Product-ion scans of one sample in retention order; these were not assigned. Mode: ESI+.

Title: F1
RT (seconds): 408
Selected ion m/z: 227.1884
#m/z  INTENSITY
105.066  716
115.959  792
135.113  735
145.098  773
156.094  999
158.967  811
171.117  829
183.090  999
197.100  811
209.154  867
END

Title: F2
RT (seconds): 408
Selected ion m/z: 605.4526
#m/z  INTENSITY
262.864  677
285.061  762
303.229  999
313.390  711
325.244  728
342.969  745
381.298  762
400.857  795
435.193  795
567.415  728
END

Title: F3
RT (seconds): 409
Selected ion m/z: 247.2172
#m/z  INTENSITY
105.069  254
109.099  204
130.078  184
131.081  167
135.080  226
160.085  165
175.149  176
191.143  271
227.183  215
245.192  999
END

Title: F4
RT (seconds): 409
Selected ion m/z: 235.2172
#m/z  INTENSITY
107.082  407
123.113  587
134.105  407
175.145  456
177.163  757
179.144  509
191.180  999
217.195  364
218.202  383
233.189  369
END

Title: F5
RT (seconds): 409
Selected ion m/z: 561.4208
#m/z  INTENSITY
254.147  802
278.249  832
281.191  757
285.172  772
287.964  545
303.227  999
312.982  666
323.840  878
554.330  742
559.392  636
END

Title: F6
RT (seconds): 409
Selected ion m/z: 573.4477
#m/z  INTENSITY
132.987  185
293.189  421
294.187  352
294.942  179
303.230  999
304.231  208
447.240  179
486.901  170
504.925  144
571.364  150
END

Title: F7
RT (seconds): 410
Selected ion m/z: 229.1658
#m/z  INTENSITY
119.087  789
127.147  709
177.172  870
182.015  773
185.115  999
186.958  773
192.185  789
197.121  999
209.153  870
210.152  757
END

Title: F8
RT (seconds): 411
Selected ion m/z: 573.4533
#m/z  INTENSITY
135.015  110
177.162  125
197.971  120
293.189  531
294.191  178
303.230  999
304.228  288
305.239  125
439.999  115
478.804  125
END

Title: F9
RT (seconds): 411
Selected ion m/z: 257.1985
#m/z  INTENSITY
97.076  937
119.083  937
149.093  815
169.096  815
191.182  897
195.098  897
215.137  611
217.161  978
255.170  836
255.211  999
END

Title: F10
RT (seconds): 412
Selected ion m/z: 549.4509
#m/z  INTENSITY
168.173  65
173.094  57
188.102  74
239.947  54
250.755  70
269.197  58
303.231  999
304.232  255
305.231  59
369.797  57
END

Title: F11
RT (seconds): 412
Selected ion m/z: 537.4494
#m/z  INTENSITY
226.952  132
293.184  118
303.229  999
304.232  105
311.194  96
318.925  114
336.936  103
357.139  120
498.491  120
517.292  109
END

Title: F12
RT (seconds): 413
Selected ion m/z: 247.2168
#m/z  INTENSITY
95.086  458
105.066  387
107.084  439
131.085  686
137.096  434
145.110  430
163.149  752
190.163  481
229.195  999
245.191  696
END

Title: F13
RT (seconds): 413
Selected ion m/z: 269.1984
#m/z  INTENSITY
109.104  583
134.998  405
156.090  571
163.057  750
171.128  535
183.120  381
206.036  464
229.157  940
253.207  500
267.169  999
END

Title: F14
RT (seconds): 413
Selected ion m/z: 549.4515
#m/z  INTENSITY
127.032  62
140.067  63
163.912  74
221.028  68
267.170  162
303.230  999
304.233  320
305.232  84
307.264  66
447.308  99
END

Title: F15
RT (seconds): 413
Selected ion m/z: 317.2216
#m/z  INTENSITY
168.073  322
232.094  235
257.192  246
284.189  257
286.182  213
287.098  246
290.188  317
293.720  262
315.117  300
315.222  999
END

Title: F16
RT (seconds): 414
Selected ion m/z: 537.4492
#m/z  INTENSITY
107.966  74
299.143  89
303.230  999
304.231  476
305.238  83
332.941  105
415.280  111
439.256  92
489.478  92
534.800  98
END

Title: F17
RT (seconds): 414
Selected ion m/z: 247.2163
#m/z  INTENSITY
109.097  104
131.088  108
135.114  126
163.157  137
173.134  103
187.147  100
205.155  88
229.194  202
245.101  119
245.189  999
END

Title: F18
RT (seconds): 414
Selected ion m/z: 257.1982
#m/z  INTENSITY
156.093  519
173.157  579
187.056  439
187.168  839
196.097  779
213.765  979
215.181  899
216.198  999
224.158  899
241.197  859
END

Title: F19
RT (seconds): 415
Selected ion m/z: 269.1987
#m/z  INTENSITY
123.079  999
173.138  803
185.134  767
203.145  857
203.233  750
211.143  803
214.169  750
224.167  874
253.191  839
267.168  803
END

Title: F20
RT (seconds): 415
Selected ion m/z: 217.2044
#m/z  INTENSITY
107.087  428
117.072  758
129.068  428
131.006  450
135.117  604
163.030  395
180.822  571
184.091  801
186.135  505
196.119  999
END

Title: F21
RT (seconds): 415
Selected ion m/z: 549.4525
#m/z  INTENSITY
242.981  143
249.931  128
269.187  195
303.229  999
304.235  218
317.206  136
497.474  146
526.973  143
527.498  136
547.336  125
END

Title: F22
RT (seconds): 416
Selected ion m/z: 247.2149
#m/z  INTENSITY
122.105  166
123.084  272
123.114  161
145.099  182
147.113  239
177.163  188
221.153  158
229.196  457
245.103  218
245.191  999
END

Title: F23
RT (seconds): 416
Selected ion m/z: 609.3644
#m/z  INTENSITY
142.057  677
249.155  799
303.184  646
317.209  722
323.240  569
324.085  569
331.223  999
337.225  615
413.244  615
607.446  646
END

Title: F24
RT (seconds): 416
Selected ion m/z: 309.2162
#m/z  INTENSITY
173.010  185
182.107  201
194.021  193
235.173  214
267.172  504
267.203  218
269.186  999
270.193  298
272.881  252
288.207  185
END

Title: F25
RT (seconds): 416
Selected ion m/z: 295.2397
#m/z  INTENSITY
109.100  505
147.064  526
158.965  494
160.132  831
221.192  589
257.186  515
264.210  631
279.237  579
293.182  999
293.232  810
END

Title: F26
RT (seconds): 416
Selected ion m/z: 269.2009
#m/z  INTENSITY
135.003  563
135.117  551
179.170  640
201.122  551
206.142  794
213.160  627
229.022  563
253.196  986
267.115  589
267.173  999
END

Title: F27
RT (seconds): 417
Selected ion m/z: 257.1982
#m/z  INTENSITY
134.018  850
143.086  892
189.160  786
199.152  659
209.139  765
215.138  765
255.161  999
END

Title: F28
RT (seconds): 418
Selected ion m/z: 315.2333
#m/z  INTENSITY
222.944  194
241.198  285
254.882  80
257.186  999
263.967  114
272.172  177
276.203  160
277.189  251
313.212  188
END

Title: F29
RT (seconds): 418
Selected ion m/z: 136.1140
#m/z  INTENSITY
98.093  165
106.040  159
107.069  165
108.078  140
109.065  200
117.040  206
120.088  172
121.090  137
134.078  309
136.112  999
END

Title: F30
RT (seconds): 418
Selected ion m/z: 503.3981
#m/z  INTENSITY
106.066  205
257.187  999
264.941  290
269.187  566
270.191  219
271.071  195
286.189  238
314.298  200
385.172  200
453.813  257
END

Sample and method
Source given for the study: Homo sapiens
Instrument: maXis
Preparation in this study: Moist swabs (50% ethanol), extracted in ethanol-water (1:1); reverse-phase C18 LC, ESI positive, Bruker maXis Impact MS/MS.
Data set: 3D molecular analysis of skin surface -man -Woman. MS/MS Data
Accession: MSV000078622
